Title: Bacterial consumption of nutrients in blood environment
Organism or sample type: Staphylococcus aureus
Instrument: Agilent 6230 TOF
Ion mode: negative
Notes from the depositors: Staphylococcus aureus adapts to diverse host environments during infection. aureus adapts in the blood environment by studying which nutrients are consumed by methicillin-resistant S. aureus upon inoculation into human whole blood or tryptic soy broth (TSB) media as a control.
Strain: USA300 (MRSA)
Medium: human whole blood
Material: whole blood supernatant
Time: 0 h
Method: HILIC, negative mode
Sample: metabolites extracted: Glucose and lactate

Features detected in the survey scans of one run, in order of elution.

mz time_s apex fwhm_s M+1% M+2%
186.964 766 1.2e4 30 - -
386.897 766 1.2e4 45 - -
456.873 766 7.2e3 7 - -
196.963 766 6.6e3 10 - -
350.922 767 1.2e4 35 - -
508.867 767 7.0e3 29 - -
342.923 767 6.7e3 11 - -
190.955 768 2.3e4 19 - -
308.931 768 1.7e4 75 - -
326.917 768 9.3e3 16 - -
362.914 768 8.2e3 17 - -
450.871 768 6.5e3 19 - -
220.962 769 2.0e4 51 - -
378.138 769 1.2e4 9 - -
189.960 769 1.2e4 28 - -
346.905 769 1.0e4 43 - -
262.947 769 9.9e3 20 - -
270.943 769 9.1e3 14 - -
424.889 769 8.2e3 57 - -
480.873 769 6.9e3 28 - -
292.937 770 2.3e4 37 - -
388.898 770 9.3e3 10 - -
396.902 770 7.1e3 14 - -
344.914 770 6.2e3 20 - -
249.956 771 2.1e4 18 - -
306.935 772 3.4e4 40 - -
358.920 772 9.8e3 79 - -
1038.000 772 9.5e3 21 - -
400.903 772 8.4e3 159 - -
360.913 772 8.1e3 28 - -
168.957 773 1.0e4 24 - -
544.843 773 9.0e3 67 - -
416.880 773 7.7e3 10 - -
382.897 773 7.2e3 28 - -
959.989 773 7.0e3 129 - -
532.840 773 6.2e3 13 - -
176.827 774 1.9e4 11 - -
281.937 774 1.5e4 35 - -
486.867 774 1.1e4 17 - -
402.895 774 9.3e3 27 - -
496.855 774 6.6e3 25 - -
516.841 774 6.5e3 23 - -
334.918 775 2.1e4 48 - -
171.835 775 1.3e4 16 - -
388.893 775 9.1e3 7 - -
376.899 775 7.1e3 21 - -
258.936 776 1.4e4 17 - -
289.936 776 6.4e3 7 - -
356.916 777 1.6e4 71 - -
291.942 777 9.6e3 35 - -
408.885 777 8.2e3 18 - -
250.849 778 6.7e3 20 - -
254.940 779 4.0e4 27 - -
162.838 780 4.0e4 21 - -
162.962 780 1.8e4 28 - -
340.925 780 1.6e4 54 - -
164.835 780 1.4e4 21 - -
268.937 780 1.3e4 28 - -
276.945 780 1.2e4 49 - -
278.948 780 6.9e3 7 - -
376.903 782 6.9e3 67 - -
314.925 783 3.6e4 37 20 -
232.948 783 2.6e4 7 - -
300.924 783 2.5e4 40 - -
324.927 783 2.2e4 34 - -
342.927 783 1.2e4 26 - -
299.933 783 1.1e4 30 - -
410.895 783 8.6e3 27 - -
250.946 784 3.5e4 35 - -
316.929 784 3.0e4 35 - -
224.944 784 2.0e4 20 - -
326.918 784 1.2e4 47 - -
223.949 784 8.2e3 27 - -
275.946 784 8.0e3 11 - -
412.886 784 6.8e3 28 - -
362.917 786 8.1e3 10 - -
318.920 787 1.1e4 44 - -
268.939 788 9.4e3 18 - -
394.894 788 8.6e3 190 - -
212.964 789 2.2e4 116 - -
213.019 789 8.0e3 20 - -
416.900 789 7.4e3 44 - -
410.891 790 8.2e3 41 - -
176.957 791 1.1e4 70 - -
302.918 791 9.2e3 29 - -
1037.998 791 8.8e3 6 - -
254.947 792 3.7e4 10 - -
1065.931 792 6.2e3 17 - -
374.907 793 7.1e3 107 - -
111.861 795 1.4e4 17 - -
1038.014 795 7.8e3 7 - -
144.923 796 2.8e4 111 - -
262.927 797 7.2e3 17 - -
194.969 798 1.9e4 12 - -
1021.650 798 1.2e4 8 - -
474.861 798 6.8e3 85 - -
127.988 799 6.8e3 33 - -
294.930 799 6.2e3 10 - -
482.867 800 7.3e3 54 - -
216.950 802 1.1e4 15 - -
